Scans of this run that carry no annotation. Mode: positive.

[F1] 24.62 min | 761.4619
above 20% of base peak: 761.4614
5-20%: 461.2309 460.2223 459.2181 447.2149 446.2068 445.2010 433.2371 431.1851 417.2063
below 5%: 701.4402 533.2537 506.2238 505.2219 473.2342 462.2354 445.2381 434.2421 432.1906 431.2197 419.2211 403.1907

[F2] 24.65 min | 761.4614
above 20% of base peak: 761.4606
5-20%: 461.2303 460.2236 459.2166 447.2148 446.2061 445.2007 434.2415 433.2367 432.1909 431.1849 417.2046
below 5%: 533.2523 505.2220 473.2309 462.2341 445.2365 432.2277 431.2214 419.2203 418.2121 403.1898

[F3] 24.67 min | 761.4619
above 20% of base peak: 761.4608
5-20%: 505.2223 461.2309 460.2239 459.2160 447.2151 446.2068 445.2010 433.2377 432.1906 431.1853
below 5%: 533.2535 473.2322 462.2351 448.2205 434.2415 432.2281 431.2208 419.2209 418.2119 417.2064 403.1910

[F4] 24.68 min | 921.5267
above 20% of base peak: 643.2286 627.2156 626.2213 625.2194
5-20%: 921.5264 905.5154 904.5223 903.5149 645.2280 644.2332 642.2225 628.2182 593.1916 537.2027 523.1882 522.1781 495.1569 494.1831 478.1866

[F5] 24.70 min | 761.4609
above 20% of base peak: 761.4611
5-20%: 505.2220 461.2313 460.2238 459.2163 447.2156 446.2076 445.2006 434.2419 433.2375 432.1909 431.1853 417.2058
below 5%: 533.2532 474.2384 473.2313 462.2350 445.2367 431.2204 419.2211 418.2117 403.1906

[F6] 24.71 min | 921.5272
above 20% of base peak: 643.2288 627.2179 626.2234 625.2197
5-20%: 905.5160 904.5188 903.5150 645.2300 644.2332 642.2224 628.2212 538.2062 537.2032 523.1865 522.1771 494.1841 493.1758 487.2109
below 5%: 539.2023 521.1708 519.1908 449.1517

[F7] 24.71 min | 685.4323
above 20% of base peak: 685.4336
below 5%: 683.5911

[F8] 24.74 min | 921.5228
above 20% of base peak: 643.2295 627.2181 626.2219 625.2192
5-20%: 905.5101 904.5193 903.5162 645.2274 644.2308 642.2225 628.2204 537.2032 523.1871 522.1774 483.2157 464.1738
below 5%: 921.5281 538.2047 509.1711 495.1563 493.1772 487.2093

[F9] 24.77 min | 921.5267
above 20% of base peak: 643.2291 627.2172 626.2227 625.2195
5-20%: 921.5269 905.5186 904.5192 903.5163 645.2303 644.2317 628.2205 539.2017 538.2076 537.2031 523.1883 522.1800 509.1732 495.1566 493.1779 483.2182 464.1744
below 5%: 520.1678

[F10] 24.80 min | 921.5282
above 20% of base peak: 643.2297 627.2178 626.2228 625.2196
5-20%: 921.5286 905.5165 904.5186 903.5176 645.2296 644.2331 628.2205 539.2043 538.2065 537.2047 522.1801 493.1770 483.2165 464.1740
below 5%: 642.2198 523.1865 504.1694 478.1902

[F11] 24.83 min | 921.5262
above 20% of base peak: 643.2306 627.2189 626.2225 625.2200
5-20%: 921.5275 905.5193 904.5199 903.5165 645.2301 644.2334 642.2232 628.2195 538.2075 537.2045 523.1863 522.1803 519.1927 509.1713 464.1753
below 5%: 495.1607 493.1764 475.2112

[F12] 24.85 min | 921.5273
above 20% of base peak: 643.2299 627.2178 626.2230 625.2197
5-20%: 921.5263 905.5175 904.5174 903.5159 645.2286 644.2329 642.2236 628.2206 539.2015 538.2076 537.2036 523.1874 522.1802 509.1732 493.1768
below 5%: 507.1558 494.1849 464.1758

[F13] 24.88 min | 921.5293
above 20% of base peak: 643.2292 627.2173 626.2224 625.2189
5-20%: 921.5249 905.5154 904.5198 903.5166 645.2284 644.2317 642.2220 628.2205 538.2072 537.2028 523.1873 522.1797 509.1710 464.1732
below 5%: 496.1629 495.1576 494.1848 483.2158

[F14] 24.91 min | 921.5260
above 20% of base peak: 643.2299 627.2184 626.2234 625.2202
5-20%: 921.5269 905.5179 904.5201 903.5154 645.2311 644.2335 642.2221 628.2200 538.2076 537.2041 523.1882 522.1803 509.1717 507.1561 494.1839 493.1759 478.1898 464.1746

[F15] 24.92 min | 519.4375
above 20% of base peak: 519.4362
5-20%: 517.3704

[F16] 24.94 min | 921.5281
above 20% of base peak: 643.2298 627.2176 626.2228 625.2190
5-20%: 921.5280 905.5184 904.5183 903.5152 645.2283 644.2330 642.2193 628.2213 538.2071 537.2038 523.1879 522.1790 509.1711 507.1570 495.1581 493.1769 483.2175
below 5%: 487.2129

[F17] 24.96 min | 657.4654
above 20% of base peak: 590.4816 589.4779
5-20%: 591.4824 90.9763
below 5%: 655.5618

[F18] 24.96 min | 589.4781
above 20% of base peak: 589.4788
below 5%: 587.4985

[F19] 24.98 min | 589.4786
above 20% of base peak: 589.4776
5-20%: 589.4242

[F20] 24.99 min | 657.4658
above 20% of base peak: 590.4815 589.4779
5-20%: 591.4847 90.9765
below 5%: 655.5596

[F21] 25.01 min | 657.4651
above 20% of base peak: 590.4821 589.4781
5-20%: 591.4840 90.9762
below 5%: 655.5618

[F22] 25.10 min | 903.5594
above 20% of base peak: 903.5607 606.2825 461.2305 460.2231 459.2163 445.2007
5-20%: 887.5596 886.5569 885.5488 607.2866 575.2621 520.2438 519.2368 505.2209 462.2321 447.2159 446.2060 434.2448 433.2374 432.2280 431.1851 417.2051

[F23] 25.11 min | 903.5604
above 20% of base peak: 903.5603 886.5549 606.2813 461.2299 460.2236 459.2162 446.2067 445.2007
5-20%: 885.5511 607.2860 520.2443 519.2384 505.2222 477.2263 473.2318 462.2355 447.2136 434.2450 433.2368 432.1906 431.1857 417.2059

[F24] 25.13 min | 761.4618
above 20% of base peak: 761.4615
5-20%: 701.4394 505.2206 461.2295 460.2249 459.2171 447.2167 446.2068 445.2359 445.2024 434.2419 433.2371 432.1918 431.1875 417.2052
below 5%: 431.2223 419.2214

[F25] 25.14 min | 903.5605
above 20% of base peak: 903.5596 606.2825 461.2285 460.2237 459.2165 445.2010
5-20%: 887.5569 886.5551 885.5499 607.2860 520.2446 519.2363 506.2247 505.2213 474.2372 462.2355 447.2150 446.2071 434.2447 433.2381 432.2281 431.1855

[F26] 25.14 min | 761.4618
above 20% of base peak: 761.4615 445.2006
5-20%: 701.4417 461.2289 460.2231 459.2156 447.2168 446.2072 433.2367 432.2293 432.1917 431.2202 431.1844 417.2038
below 5%: 448.2198 419.2196

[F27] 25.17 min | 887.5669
above 20% of base peak: 887.5652 821.6614 539.2410 533.2538 461.2310 460.2242 459.2166
5-20%: 885.5495 822.6623 540.2438 534.2571 510.2005 505.2200 473.2325 462.2364 447.2161 446.2068 445.2362 445.2025 434.2428 433.2372 431.1867

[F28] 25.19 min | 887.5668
above 20% of base peak: 887.5662 821.6614 461.2318 460.2224 459.2168
5-20%: 885.5504 822.6644 819.6456 593.2779 575.2628 540.2437 539.2411 533.2534 505.2209 487.2469 473.2326 462.2350 447.2165 446.2056 445.2015 433.2376 431.1851

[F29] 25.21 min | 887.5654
above 20% of base peak: 887.5659 821.6599 461.2308 460.2234 459.2160
5-20%: 885.5480 822.6659 819.6419 593.2727 575.2635 539.2408 534.2552 533.2535 505.2217 487.2482 473.2334 462.2348 447.2148 446.2084 445.2005 433.2372 431.1855

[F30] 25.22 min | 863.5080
above 20% of base peak: 863.5094 594.2769 593.2739 592.2661 534.2566 533.2532 505.2220 461.2313 460.2239 459.2168 447.2156 446.2078 445.2008 433.2372 431.1852
5-20%: 591.2587 473.2321 462.2359 458.2085 434.2440 432.1921 431.2213

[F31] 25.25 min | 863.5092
above 20% of base peak: 863.5079 593.2732 592.2625 591.2579 533.2527 532.2415 531.2384 461.2306 460.2233 459.2159 458.2082 457.2020 446.2076 445.2007 444.1919 443.1857 433.2379 431.2214
5-20%: 795.6453 594.2768 505.2226 432.2272

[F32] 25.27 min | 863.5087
above 20% of base peak: 863.5087 592.2621 591.2585 531.2376 459.2159 458.2088 457.2015 443.1860
5-20%: 795.6451 593.2728 590.2498 533.2517 532.2409 503.2072 461.2321 460.2229 446.2057 445.1994 444.1916 432.2272 431.2225 430.2138

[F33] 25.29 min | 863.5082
above 20% of base peak: 863.5083 592.2616 591.2580 531.2374 459.2151 458.2082 457.2009 445.1992 444.1910 443.1852 431.2220
5-20%: 593.2712 590.2503 533.2515 532.2402 503.2054 471.2168 460.2213 432.2272 430.2135 429.2071 415.1898

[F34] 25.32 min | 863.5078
above 20% of base peak: 863.5085 592.2628 591.2589 532.2409 531.2374 459.2151 458.2078 457.2005 444.1915 443.1852 431.2213
5-20%: 795.6460 593.2713 590.2504 533.2520 503.2061 471.2159 460.2210 445.1995 432.2275 430.2124 417.2064

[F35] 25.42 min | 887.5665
above 20% of base peak: 887.5649 461.2294 460.2226
5-20%: 885.5497 821.6600 820.6476 819.6441 593.2753 533.2521 505.2202 473.2327 462.2347 459.2163 447.2151 446.2056 445.2008 433.2370 433.2006 432.1897 431.1840
below 5%: 487.2475 474.2368

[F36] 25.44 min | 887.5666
above 20% of base peak: 887.5665 460.2242
5-20%: 533.2533 505.2225 473.2324 461.2309 459.2172 447.2164 446.2081 445.2008 434.2430 433.2372 431.1860
below 5%: 821.6595 534.2565 487.2472 474.2379 462.2348 448.2195 433.2007 432.1917 417.2072

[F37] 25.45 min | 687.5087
above 20% of base peak: 670.4999 669.4973
5-20%: 685.6075 685.4341 671.5020 227.1173 149.0960
below 5%: 241.0972

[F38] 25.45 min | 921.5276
above 20% of base peak: 921.5276 645.2289 644.2323 643.2302 625.2206 537.2044
5-20%: 646.2307 642.2227 627.2175 626.2219 539.2029 538.2048 523.1857 522.1794 510.1790 509.1704 507.1569 504.2466 503.2436 496.1621 495.1556 487.2120

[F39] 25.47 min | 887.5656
above 20% of base peak: 887.5653 461.2310 460.2238 459.2172
5-20%: 533.2537 505.2218 474.2382 473.2328 462.2359 447.2160 446.2077 445.2012 434.2428 433.2371 432.1917 431.1850
below 5%: 534.2568 506.2258 487.2482 445.2372 433.1993 417.2061

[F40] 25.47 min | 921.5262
above 20% of base peak: 921.5266 645.2286 644.2320 643.2296 625.2192 537.2027
5-20%: 646.2305 642.2225 627.2178 626.2222 539.2019 538.2061 523.1864 522.1799 509.1716 504.2469 503.2433 496.1656 495.1578
below 5%: 510.1780 507.1570 487.2104

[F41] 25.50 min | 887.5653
above 20% of base peak: 887.5659 460.2238
5-20%: 533.2537 505.2229 473.2329 462.2350 461.2312 459.2169 447.2164 446.2081 445.2013 434.2430 433.2377 431.1858
below 5%: 534.2571 506.2258 474.2375 448.2211 445.2373 433.1991 432.1911 417.2061

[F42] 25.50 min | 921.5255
above 20% of base peak: 921.5263 645.2276 644.2325 643.2298 625.2197
5-20%: 646.2302 642.2217 627.2183 626.2228 539.2011 538.2067 537.2030 523.1859 522.1794 509.1707 507.1578 496.1619 487.2117
below 5%: 583.2078 503.2414 495.1555 494.1852

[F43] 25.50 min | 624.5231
above 20% of base peak: 624.5245 623.5206

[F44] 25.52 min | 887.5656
above 20% of base peak: 887.5655 460.2235
5-20%: 533.2531 505.2220 473.2322 461.2310 459.2166 447.2160 446.2076 445.2013 433.2372 431.1853
below 5%: 870.5624 534.2561 506.2246 487.2479 474.2375 462.2353 448.2202 445.2365 434.2426 432.1908

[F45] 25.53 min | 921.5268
above 20% of base peak: 921.5273 645.2286 644.2329 643.2302 625.2195 537.2041
5-20%: 646.2310 642.2225 627.2198 626.2233 539.2023 538.2078 523.1866 522.1805 509.1716 507.1570 495.1573 487.2115 475.2100
below 5%: 524.1845 521.1711 496.1646

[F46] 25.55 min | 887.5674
above 20% of base peak: 887.5667 461.2308 460.2234 459.2169
5-20%: 870.5630 533.2532 505.2217 473.2328 462.2351 447.2158 446.2072 445.2009 434.2430 433.2373 432.1909 431.1858
below 5%: 871.5671 534.2564 487.2479 474.2378 445.2369 417.2062

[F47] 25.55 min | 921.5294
above 20% of base peak: 921.5257 645.2289 644.2333 643.2302 625.2194 537.2036
5-20%: 646.2313 642.2225 627.2173 626.2233 539.2018 538.2058 523.1863 522.1799 510.1766 509.1714 507.1572 496.1648 495.1576
below 5%: 511.1758 503.2429 494.1842

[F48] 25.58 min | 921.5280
above 20% of base peak: 921.5261 645.2273 644.2324 643.2296 625.2190 537.2039
5-20%: 646.2308 642.2223 627.2167 626.2222 539.2018 538.2067 524.1882 523.1862 522.1797 509.1711 507.1567 496.1649 495.1577 487.2101
below 5%: 521.1724 510.1782

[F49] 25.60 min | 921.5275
above 20% of base peak: 921.5270 645.2289 644.2334 643.2303 625.2203
5-20%: 646.2311 642.2229 627.2173 626.2231 539.2018 538.2057 537.2042 523.1863 522.1800 509.1709 507.1550 496.1627 495.1575 487.2120
below 5%: 785.5674 521.1714 510.1768

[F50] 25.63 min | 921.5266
above 20% of base peak: 921.5259 645.2287 644.2322 643.2297 625.2202 537.2031
5-20%: 646.2294 642.2223 627.2184 626.2222 539.2018 538.2065 523.1855 522.1793 509.1709 507.1565 496.1630 495.1568 475.2098
below 5%: 583.2071 510.1772 494.1844

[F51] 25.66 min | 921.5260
above 20% of base peak: 921.5262 645.2283 644.2324 643.2294 625.2197
5-20%: 646.2310 642.2215 627.2177 626.2224 539.2015 538.2070 537.2027 523.1860 522.1798 509.1719 507.1584 495.1577
below 5%: 555.2143 520.1641 510.1774 496.1646 487.2105

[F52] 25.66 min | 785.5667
above 20% of base peak: 785.5676
5-20%: 557.3611 124.0863 120.0577

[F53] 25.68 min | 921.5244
above 20% of base peak: 921.5264 645.2280 644.2322 643.2298 625.2195 537.2040
5-20%: 646.2283 642.2213 627.2178 626.2214 555.2138 539.2024 538.2070 523.1871 522.1793 521.1716 509.1710 507.1568 496.1635 495.1573 494.1843 487.2095

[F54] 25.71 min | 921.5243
above 20% of base peak: 921.5257 645.2284 644.2320 643.2296 625.2189 537.2029
5-20%: 646.2304 642.2210 627.2171 626.2227 539.2020 538.2065 524.1857 523.1866 522.1799 509.1721 507.1579 496.1638 495.1563 487.2111
below 5%: 521.1713 475.2111

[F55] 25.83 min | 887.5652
above 20% of base peak: 887.5606 885.5494 576.2667 575.2632 473.2324 460.2222 459.2166
5-20%: 870.5588 869.5545 819.6447 577.2693 515.2430 505.2221 487.2476 474.2360 461.2302 447.2157 446.2065 445.2368 445.2004 433.2377 431.1859

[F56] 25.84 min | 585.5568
above 20% of base peak: 585.5562
5-20%: 583.5383

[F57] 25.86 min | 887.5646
above 20% of base peak: 887.5590 885.5482 576.2660 575.2630 473.2316 460.2219 459.2162
5-20%: 870.5565 869.5539 577.2690 515.2421 505.2213 487.2476 474.2361 461.2296 447.2145 446.2064 445.2368 445.2000 444.2292 433.2365 431.1851

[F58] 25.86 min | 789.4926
above 20% of base peak: 789.4920
5-20%: 505.2208 473.2303 461.2310 460.2228 459.2161 447.2146 446.2059 445.2009 434.2432 433.2367 432.1929 431.2198 431.1862

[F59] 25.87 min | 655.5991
above 20% of base peak: 655.5981
below 5%: 653.5835

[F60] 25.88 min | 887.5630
above 20% of base peak: 887.5589 885.5488 576.2663 575.2631 473.2320 461.2299 460.2223 459.2168
5-20%: 870.5579 869.5540 515.2424 505.2218 487.2477 474.2356 447.2150 446.2066 445.2364 445.2008 434.2431 433.2368 432.1907 431.1852

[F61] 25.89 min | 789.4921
above 20% of base peak: 789.4928
5-20%: 505.2219 473.2327 462.2354 461.2324 460.2230 459.2164 447.2148 446.2076 445.2013 434.2412 433.2373 432.1904 431.1851 417.2060
below 5%: 533.2512 474.2363 445.2357 433.1997 432.2273 419.2192 418.2136

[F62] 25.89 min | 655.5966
above 20% of base peak: 655.5975
below 5%: 653.5819

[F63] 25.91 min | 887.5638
above 20% of base peak: 887.5581 885.5489 576.2667 575.2631 473.2321 461.2298 460.2227 459.2166 445.2004
5-20%: 870.5580 869.5541 515.2424 505.2218 487.2477 474.2363 447.2154 446.2067 445.2372 434.2428 433.2370 432.1906 431.1856

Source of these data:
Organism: Pseudo-nitzschia multistriata
Mass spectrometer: Bruker Daltonics maXis series
Medium: artificial sea water
Material: cell pellet endo-metabolites
Study: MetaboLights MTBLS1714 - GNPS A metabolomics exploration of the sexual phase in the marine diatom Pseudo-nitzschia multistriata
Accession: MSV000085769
